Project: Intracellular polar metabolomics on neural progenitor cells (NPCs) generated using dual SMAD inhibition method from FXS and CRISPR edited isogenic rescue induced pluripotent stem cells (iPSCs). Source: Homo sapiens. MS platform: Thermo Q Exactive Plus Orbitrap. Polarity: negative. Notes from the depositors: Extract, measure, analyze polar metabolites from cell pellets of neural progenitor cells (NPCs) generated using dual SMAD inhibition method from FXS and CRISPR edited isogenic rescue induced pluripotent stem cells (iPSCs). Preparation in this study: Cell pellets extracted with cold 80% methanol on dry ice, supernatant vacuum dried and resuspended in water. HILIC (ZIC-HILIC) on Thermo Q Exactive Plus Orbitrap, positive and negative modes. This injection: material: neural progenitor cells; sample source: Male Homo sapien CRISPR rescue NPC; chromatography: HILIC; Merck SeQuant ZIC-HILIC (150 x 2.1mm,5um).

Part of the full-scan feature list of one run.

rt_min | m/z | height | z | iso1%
2.05 | 171.138 | 6.9e5 | - | -
2.05 | 528.310 | 4.0e6 | 1 | 29
2.05 | 526.294 | 6.5e5 | 1 | 31
2.08 | 502.295 | 1.3e6 | 1 | 27
2.10 | 500.279 | 6.4e6 | 1 | 28
2.10 | 478.294 | 1.0e6 | 1 | 26
2.12 | 157.122 | 2.2e6 | 1 | 9
2.15 | 452.279 | 1.3e6 | 1 | 26
2.19 | 143.107 | 1.3e6 | 1 | 9
2.22 | 131.035 | 7.3e5 | - | -
2.31 | 129.091 | 1.7e6 | 1 | 8
2.36 | 131.034 | 1.0e6 | - | -
2.41 | 213.963 | 1.9e6 | 1 | 9
2.41 | 129.055 | 1.3e6 | - | -
2.41 | 115.075 | 1.2e6 | - | -
2.45 | 89.023 | 1.6e6 | - | -
2.48 | 83.024 | 3.0e6 | - | -
2.50 | 116.906 | 7.4e7 | 1 | 1
2.50 | 120.900 | 2.6e7 | 1 | 1
2.50 | 160.896 | 2.1e7 | 1 | 2
2.50 | 106.040 | 1.5e7 | - | -
2.50 | 164.890 | 7.6e6 | 1 | 2
2.50 | 132.056 | 5.3e6 | - | -
2.50 | 161.045 | 3.8e6 | - | -
2.50 | 131.035 | 1.8e6 | - | -
2.50 | 224.894 | 1.7e6 | - | -
2.50 | 105.045 | 1.7e6 | - | -
2.50 | 222.897 | 1.6e6 | - | -
2.50 | 133.051 | 1.3e6 | - | -
2.50 | 136.050 | 1.1e6 | - | -
2.50 | 90.008 | 8.8e5 | - | -
2.50 | 213.089 | 6.8e5 | - | -
2.53 | 134.046 | 8.0e6 | - | -
2.55 | 135.044 | 3.1e6 | 1 | 11
2.60 | 91.029 | 1.5e6 | - | -
2.62 | 134.046 | 7.7e6 | - | -
2.62 | 131.035 | 1.2e6 | 1 | 7
2.65 | 180.033 | 1.1e6 | - | -
2.67 | 131.034 | 9.7e5 | - | -
2.72 | 91.021 | 8.9e5 | - | -
2.74 | 94.979 | 8.4e6 | - | -
2.76 | 172.957 | 4.0e6 | - | -
2.81 | 131.035 | 8.2e5 | - | -
2.84 | 94.979 | 8.6e6 | - | -
2.84 | 113.023 | 7.9e5 | - | -
2.88 | 194.905 | 8.2e5 | - | -
2.93 | 83.024 | 3.8e6 | 1 | 3
2.96 | 109.039 | 2.8e6 | - | -
2.96 | 91.029 | 2.0e6 | 1 | 6
2.96 | 125.023 | 1.2e6 | - | -
2.96 | 116.927 | 8.9e5 | - | -
3.00 | 131.034 | 7.4e5 | - | -
3.05 | 120.995 | 6.5e5 | - | -
3.12 | 121.028 | 1.2e6 | 1 | 7
3.12 | 135.011 | 6.5e5 | 1 | 18
3.15 | 84.942 | 8.3e6 | - | -
3.15 | 83.024 | 3.7e6 | - | -
3.15 | 86.939 | 1.4e6 | - | -
3.15 | 353.049 | 9.8e5 | 1 | 20
3.17 | 106.040 | 1.5e7 | - | -
3.17 | 109.039 | 3.0e6 | - | -
3.17 | 82.028 | 1.5e6 | - | -
3.17 | 131.035 | 1.3e6 | - | -
3.20 | 126.935 | 3.7e7 | 1 | 2
3.20 | 94.979 | 9.2e6 | - | -
3.22 | 130.929 | 4.2e6 | 1 | 3
3.22 | 311.169 | 1.0e6 | - | -
3.22 | 325.184 | 9.6e5 | - | -
3.24 | 109.039 | 2.3e6 | - | -
3.24 | 131.035 | 1.0e6 | - | -
3.27 | 82.945 | 1.4e7 | - | -
3.29 | 94.979 | 8.8e6 | - | -
3.32 | 172.957 | 4.7e6 | - | -
3.34 | 83.024 | 2.9e6 | - | -
3.36 | 128.034 | 1.0e6 | - | -
3.41 | 91.029 | 1.8e6 | - | -
3.41 | 131.035 | 1.5e6 | 1 | 8
3.41 | 120.055 | 1.4e6 | - | -
3.41 | 133.051 | 1.1e6 | 1 | 6
3.56 | 131.034 | 8.4e5 | 1 | 8
3.58 | 172.957 | 4.5e6 | - | -
3.60 | 94.979 | 9.3e6 | - | -
3.60 | 154.946 | 2.0e6 | - | -
3.65 | 80.964 | 8.4e5 | - | -
3.65 | 133.991 | 6.7e5 | - | -
3.68 | 83.024 | 3.1e6 | - | -
3.68 | 120.055 | 9.9e5 | - | -
3.72 | 168.066 | 9.7e5 | - | -
3.75 | 152.001 | 6.9e5 | - | -
3.77 | 120.055 | 9.9e5 | - | -
3.80 | 94.979 | 9.1e6 | - | -
3.92 | 106.040 | 9.5e6 | - | -
3.92 | 83.024 | 3.0e6 | - | -
3.94 | 131.034 | 9.8e5 | - | -
4.01 | 94.979 | 9.5e6 | - | -
4.11 | 131.035 | 1.0e6 | - | -
4.13 | 94.979 | 1.0e7 | - | -
4.13 | 172.957 | 5.6e6 | - | -
4.13 | 232.924 | 1.2e6 | - | -
4.25 | 91.029 | 1.5e6 | - | -
4.25 | 87.007 | 7.8e5 | - | -
4.27 | 92.974 | 4.1e6 | 1 | 2
4.30 | 132.011 | 7.9e5 | - | -
4.32 | 94.979 | 9.9e6 | - | -
4.32 | 110.974 | 1.2e6 | - | -
4.35 | 101.023 | 8.3e5 | - | -
4.39 | 106.040 | 1.8e7 | 1 | 6
4.39 | 83.024 | 5.0e6 | 1 | 4
4.39 | 109.039 | 4.1e6 | - | -
4.39 | 145.051 | 4.0e6 | 1 | 6
4.39 | 132.056 | 4.0e6 | - | -
4.39 | 91.029 | 2.3e6 | 1 | 5
4.39 | 82.028 | 1.8e6 | - | -
4.39 | 92.024 | 1.8e6 | - | -
4.39 | 131.035 | 1.7e6 | 1 | 6
4.39 | 136.050 | 1.4e6 | 1 | 7
4.39 | 122.035 | 1.2e6 | - | -
4.39 | 82.040 | 1.2e6 | - | -
4.39 | 81.044 | 1.1e6 | - | -
4.39 | 186.078 | 1.1e6 | - | -
4.39 | 124.050 | 1.0e6 | - | -
4.39 | 121.040 | 9.5e5 | - | -
4.39 | 108.019 | 8.2e5 | - | -
4.39 | 99.019 | 8.1e5 | - | -
4.39 | 95.024 | 6.9e5 | - | -
4.42 | 75.007 | 1.2e6 | - | -
4.42 | 128.034 | 9.9e5 | - | -
4.42 | 437.214 | 1.3e6 | - | -
4.44 | 218.103 | 3.2e7 | 1 | 10
4.44 | 94.979 | 1.0e7 | - | -
4.44 | 392.069 | 9.0e5 | - | -
4.47 | 131.035 | 1.4e6 | - | -
4.51 | 88.039 | 9.4e5 | - | -
4.56 | 109.039 | 3.6e6 | - | -
4.56 | 92.024 | 1.4e6 | - | -
4.59 | 91.029 | 2.4e6 | - | -
4.59 | 131.035 | 1.4e6 | 1 | 7
4.59 | 82.953 | 8.2e5 | - | -
4.59 | 172.062 | 6.4e5 | - | -
4.66 | 94.979 | 1.1e7 | - | -
4.78 | 107.035 | 1.1e7 | 1 | 4
4.78 | 132.056 | 5.5e6 | - | -
4.78 | 83.024 | 3.3e6 | - | -
4.78 | 131.035 | 2.4e6 | - | -
4.78 | 121.051 | 2.2e6 | 1 | 6
4.78 | 118.040 | 2.1e6 | 1 | 7
4.78 | 120.056 | 2.0e6 | 1 | 6
4.78 | 130.040 | 1.9e6 | - | -
4.78 | 105.045 | 1.7e6 | 1 | 7
4.78 | 133.051 | 1.6e6 | 1 | 6
4.78 | 90.008 | 1.1e6 | - | -
4.78 | 175.062 | 1.0e6 | - | -
4.78 | 146.035 | 6.7e5 | - | -
4.78 | 160.051 | 6.6e5 | - | -
4.82 | 94.979 | 1.3e7 | - | -
4.85 | 164.071 | 3.2e6 | 1 | 9
4.85 | 83.024 | 2.9e6 | - | -
4.87 | 91.029 | 1.6e6 | - | -
4.87 | 131.035 | 1.2e6 | - | -
4.90 | 94.979 | 1.2e7 | - | -
4.92 | 192.087 | 7.2e5 | - | -
4.94 | 131.035 | 1.2e6 | 1 | 6
4.97 | 94.979 | 1.3e7 | - | -
4.97 | 134.046 | 6.7e6 | - | -
4.97 | 237.124 | 8.3e5 | - | -
5.02 | 131.035 | 9.6e5 | - | -
5.04 | 89.023 | 9.2e6 | - | -
5.04 | 172.957 | 8.1e6 | - | -
5.06 | 160.060 | 1.7e6 | 1 | 8
5.09 | 94.979 | 1.4e7 | - | -
5.09 | 76.969 | 4.0e6 | - | -
5.09 | 83.024 | 2.2e6 | - | -
5.09 | 82.028 | 9.2e5 | - | -
5.11 | 154.946 | 3.4e6 | - | -
5.11 | 232.924 | 1.8e6 | - | -
5.11 | 173.957 | 8.2e5 | 1 | 15
5.11 | 292.892 | 7.1e5 | - | -
5.16 | 131.034 | 8.4e5 | - | -
5.18 | 89.023 | 1.8e7 | 1 | 4
5.21 | 125.023 | 1.6e6 | - | -
5.21 | 113.023 | 8.4e5 | - | -
5.26 | 83.024 | 1.3e6 | - | -
5.30 | 146.965 | 2.1e6 | - | -
5.30 | 313.931 | 7.7e5 | - | -
5.30 | 235.953 | 6.7e5 | - | -
5.33 | 130.086 | 2.8e6 | - | -
5.33 | 132.056 | 2.6e6 | - | -
5.33 | 83.024 | 2.4e6 | - | -
5.33 | 109.039 | 2.2e6 | - | -
5.33 | 91.029 | 1.4e6 | - | -
5.33 | 82.028 | 1.0e6 | - | -
5.35 | 133.051 | 7.2e5 | - | -
5.42 | 94.979 | 1.3e7 | - | -
5.45 | 132.056 | 3.3e6 | - | -
5.45 | 109.039 | 2.1e6 | - | -
5.45 | 131.034 | 1.4e6 | - | -
5.45 | 120.055 | 1.0e6 | - | -
5.45 | 133.051 | 9.6e5 | - | -
5.45 | 101.023 | 8.3e5 | - | -
5.54 | 161.045 | 3.8e6 | - | -
5.54 | 122.974 | 1.0e6 | - | -
5.57 | 134.046 | 6.5e6 | - | -
5.57 | 237.091 | 1.4e8 | 1 | 8
5.57 | 455.182 | 7.0e5 | 1 | 19
5.59 | 106.040 | 1.1e7 | - | -
5.59 | 145.051 | 2.7e6 | - | -
5.59 | 91.029 | 1.5e6 | - | -
5.59 | 131.034 | 1.3e6 | - | -
5.59 | 121.051 | 1.1e6 | - | -
5.59 | 171.067 | 1.1e6 | - | -
5.59 | 82.028 | 1.0e6 | - | -
5.59 | 157.051 | 9.7e5 | - | -
5.59 | 130.040 | 9.4e5 | - | -
5.59 | 136.050 | 8.9e5 | - | -
5.59 | 95.979 | 8.4e5 | - | -
5.59 | 133.051 | 7.9e5 | - | -
5.59 | 238.089 | 7.6e5 | - | -
5.59 | 79.955 | 6.8e5 | - | -
5.59 | 475.190 | 6.9e6 | 1 | 19
5.59 | 259.073 | 7.4e5 | - | -
5.61 | 237.081 | 9.8e5 | - | -
5.61 | 129.037 | 9.1e5 | - | -
5.62 | 237.104 | 7.8e5 | - | -
5.64 | 94.979 | 1.7e7 | - | -
5.64 | 130.086 | 2.7e6 | 1 | 7
5.66 | 128.034 | 1.7e7 | - | -
5.66 | 161.045 | 4.3e6 | - | -
5.73 | 131.034 | 1.0e6 | - | -
5.73 | 133.051 | 8.5e5 | - | -
5.73 | 121.040 | 6.5e5 | - | -
5.75 | 497.173 | 1.7e6 | 1 | 18
5.75 | 172.957 | 1.5e6 | - | -
5.78 | 429.118 | 9.6e5 | 1 | 15
5.78 | 411.057 | 4.4e6 | 1 | 16
5.80 | 146.045 | 1.5e6 | - | -
5.80 | 80.964 | 6.8e5 | - | -
5.83 | 132.056 | 2.5e6 | - | -
5.85 | 94.979 | 1.8e7 | - | -
5.85 | 489.034 | 1.6e6 | 1 | 22
5.87 | 106.980 | 6.3e5 | - | -
5.90 | 131.035 | 8.5e5 | - | -
5.92 | 132.056 | 1.9e6 | - | -
5.92 | 116.034 | 9.2e5 | - | -
5.92 | 199.072 | 9.0e5 | 1 | 9
5.94 | 146.045 | 9.6e6 | 1 | 6
5.99 | 74.023 | 6.8e5 | - | -
6.02 | 94.979 | 2.1e7 | - | -
6.02 | 122.975 | 1.8e6 | - | -
6.04 | 107.035 | 6.9e6 | - | -
6.04 | 132.056 | 3.2e6 | 1 | 8
6.04 | 109.039 | 2.8e6 | - | -
6.04 | 91.029 | 1.4e6 | - | -
6.04 | 121.051 | 1.4e6 | 1 | 6
6.04 | 118.040 | 1.2e6 | - | -
6.04 | 171.067 | 1.2e6 | 1 | 11
6.04 | 157.051 | 1.1e6 | 1 | 9
6.04 | 120.055 | 1.1e6 | - | -
6.04 | 134.035 | 1.0e6 | - | -
6.04 | 130.040 | 9.9e5 | 1 | 8
6.04 | 159.067 | 8.9e5 | 1 | 8
6.04 | 133.051 | 8.7e5 | - | -
6.04 | 105.045 | 8.6e5 | - | -
6.04 | 121.040 | 7.4e5 | - | -
6.04 | 147.067 | 6.9e5 | - | -
6.04 | 150.066 | 6.4e5 | - | -
6.06 | 83.024 | 2.3e6 | - | -
6.06 | 131.034 | 1.3e6 | 1 | 6
6.09 | 101.023 | 7.8e5 | - | -
6.11 | 94.979 | 2.0e7 | - | -
6.11 | 128.034 | 1.2e6 | - | -
6.11 | 133.013 | 8.5e5 | - | -
6.11 | 96.976 | 7.8e5 | - | -
6.14 | 132.056 | 1.8e6 | - | -
6.16 | 76.969 | 5.5e6 | - | -
6.21 | 94.979 | 2.0e7 | - | -
6.21 | 173.957 | 1.3e6 | - | -
6.35 | 129.018 | 1.1e6 | - | -
6.38 | 94.979 | 2.2e7 | - | -
6.38 | 76.969 | 5.9e6 | - | -
6.38 | 101.023 | 8.0e5 | - | -
6.42 | 109.039 | 2.3e6 | - | -
6.42 | 131.034 | 1.1e6 | 1 | 9
6.42 | 133.051 | 7.6e5 | - | -
6.45 | 116.070 | 2.4e6 | - | -
6.45 | 310.902 | 8.5e5 | - | -
6.47 | 128.034 | 1.1e6 | - | -
6.57 | 94.979 | 2.2e7 | - | -
6.57 | 134.046 | 7.4e6 | - | -
6.57 | 109.039 | 2.6e6 | - | -
6.57 | 152.001 | 7.1e5 | - | -
6.59 | 76.969 | 6.0e6 | - | -
6.64 | 132.056 | 3.0e6 | - | -
6.64 | 145.051 | 2.6e6 | - | -
6.64 | 83.024 | 2.1e6 | - | -
6.64 | 131.034 | 1.5e6 | - | -
6.64 | 91.029 | 1.5e6 | - | -
6.64 | 121.051 | 1.4e6 | 1 | 5
6.64 | 148.051 | 1.2e6 | - | -
6.64 | 122.035 | 1.0e6 | - | -
6.64 | 133.051 | 9.6e5 | - | -
6.64 | 163.062 | 9.1e5 | - | -
6.64 | 136.050 | 8.6e5 | - | -
6.64 | 121.040 | 8.6e5 | - | -
6.64 | 186.078 | 7.7e5 | - | -
6.64 | 150.066 | 7.3e5 | 1 | 8
6.64 | 81.044 | 7.0e5 | - | -
6.64 | 124.050 | 6.5e5 | - | -
6.71 | 133.051 | 6.5e5 | - | -
6.73 | 94.979 | 2.5e7 | - | -
6.73 | 114.055 | 6.9e6 | 1 | 6
6.73 | 122.975 | 1.1e6 | - | -
6.81 | 94.979 | 2.3e7 | - | -
6.81 | 180.066 | 2.6e6 | 1 | 9
6.81 | 192.087 | 1.5e6 | - | -
6.83 | 173.957 | 1.4e6 | - | -
6.83 | 95.979 | 1.3e6 | - | -
6.85 | 133.013 | 1.1e6 | 1 | 5
6.85 | 91.029 | 9.2e5 | 1 | 5
6.88 | 132.056 | 2.2e6 | - | -
6.88 | 145.051 | 1.8e6 | - | -
6.88 | 118.040 | 1.0e6 | - | -
6.88 | 170.996 | 8.6e5 | - | -
6.88 | 171.067 | 7.7e5 | - | -
6.90 | 154.946 | 5.9e6 | - | -
6.90 | 292.892 | 1.2e6 | - | -
6.90 | 133.051 | 7.4e5 | - | -
6.95 | 172.957 | 1.4e7 | - | -
6.95 | 128.034 | 1.1e6 | - | -
6.95 | 131.034 | 1.0e6 | - | -
6.97 | 94.979 | 2.5e7 | - | -
6.97 | 76.969 | 6.5e6 | - | -
6.97 | 174.954 | 1.0e6 | - | -
7.00 | 95.979 | 1.3e6 | - | -
7.00 | 96.976 | 9.1e5 | - | -
7.09 | 94.979 | 2.3e7 | - | -
7.09 | 76.969 | 6.1e6 | - | -
7.09 | 133.051 | 7.7e5 | - | -
7.14 | 95.979 | 1.2e6 | - | -
7.16 | 94.979 | 2.2e7 | - | -
7.16 | 111.019 | 1.6e6 | - | -
7.16 | 287.052 | 1.6e6 | 1 | 12
7.16 | 113.023 | 1.1e6 | - | -
7.19 | 135.029 | 1.3e7 | 1 | 5
7.21 | 101.023 | 9.6e5 | - | -
7.26 | 80.915 | 1.3e6 | - | -
7.31 | 106.040 | 7.6e6 | 1 | 6
7.31 | 132.056 | 2.2e6 | - | -
7.31 | 109.039 | 2.0e6 | - | -
7.31 | 145.051 | 1.9e6 | - | -
7.31 | 91.029 | 1.0e6 | - | -
7.31 | 148.051 | 1.0e6 | - | -
7.31 | 157.051 | 8.9e5 | - | -
7.31 | 171.067 | 8.8e5 | 1 | 11
7.31 | 136.050 | 8.5e5 | - | -
7.31 | 134.035 | 8.4e5 | - | -
7.31 | 92.024 | 8.4e5 | - | -
7.31 | 159.067 | 8.2e5 | - | -
7.31 | 122.035 | 8.2e5 | - | -
7.31 | 82.028 | 7.9e5 | - | -
7.31 | 133.051 | 7.6e5 | - | -
7.31 | 120.055 | 7.5e5 | - | -
7.31 | 130.040 | 7.2e5 | - | -
7.31 | 175.062 | 6.9e5 | - | -
7.31 | 121.040 | 6.6e5 | - | -
7.33 | 215.032 | 4.8e6 | 1 | 7
7.36 | 226.996 | 4.0e6 | 1 | 7
7.36 | 80.915 | 2.0e6 | - | -
7.36 | 78.917 | 1.7e6 | - | -
7.36 | 197.807 | 1.4e6 | - | -
7.36 | 195.810 | 1.1e6 | - | -
7.36 | 173.008 | 7.7e5 | - | -
7.36 | 199.804 | 6.7e5 | - | -
7.36 | 245.043 | 6.8e5 | - | -
7.38 | 128.891 | 2.0e6 | - | -
7.38 | 134.893 | 6.9e5 | - | -
7.40 | 208.934 | 1.4e7 | - | -
7.40 | 210.931 | 5.6e6 | - | -
7.40 | 209.934 | 1.5e6 | - | -
7.40 | 133.013 | 1.5e6 | - | -
7.40 | 128.034 | 1.4e6 | - | -
7.43 | 162.841 | 1.2e6 | - | -
7.43 | 94.924 | 1.2e6 | - | -
7.43 | 186.078 | 6.7e5 | - | -
7.45 | 363.023 | 7.4e5 | 1 | 13
7.47 | 284.049 | 1.1e6 | - | -
7.47 | 98.965 | 1.1e6 | - | -
7.48 | 285.046 | 4.5e6 | 1 | 6
7.48 | 406.902 | 2.1e6 | 1 | 21
7.50 | 217.048 | 2.9e7 | 1 | 7
7.50 | 94.979 | 1.4e7 | - | -
7.50 | 181.071 | 6.2e6 | 1 | 7
7.52 | 146.866 | 6.6e5 | - | -
7.55 | 94.924 | 2.0e6 | - | -
7.55 | 165.039 | 1.2e6 | - | -
7.57 | 96.968 | 4.1e6 | - | -
7.57 | 92.927 | 2.7e6 | - | -
7.57 | 246.057 | 7.5e5 | - | -
7.59 | 94.979 | 8.8e6 | - | -
7.59 | 98.965 | 1.5e6 | - | -
7.59 | 364.889 | 9.7e5 | 1 | 19
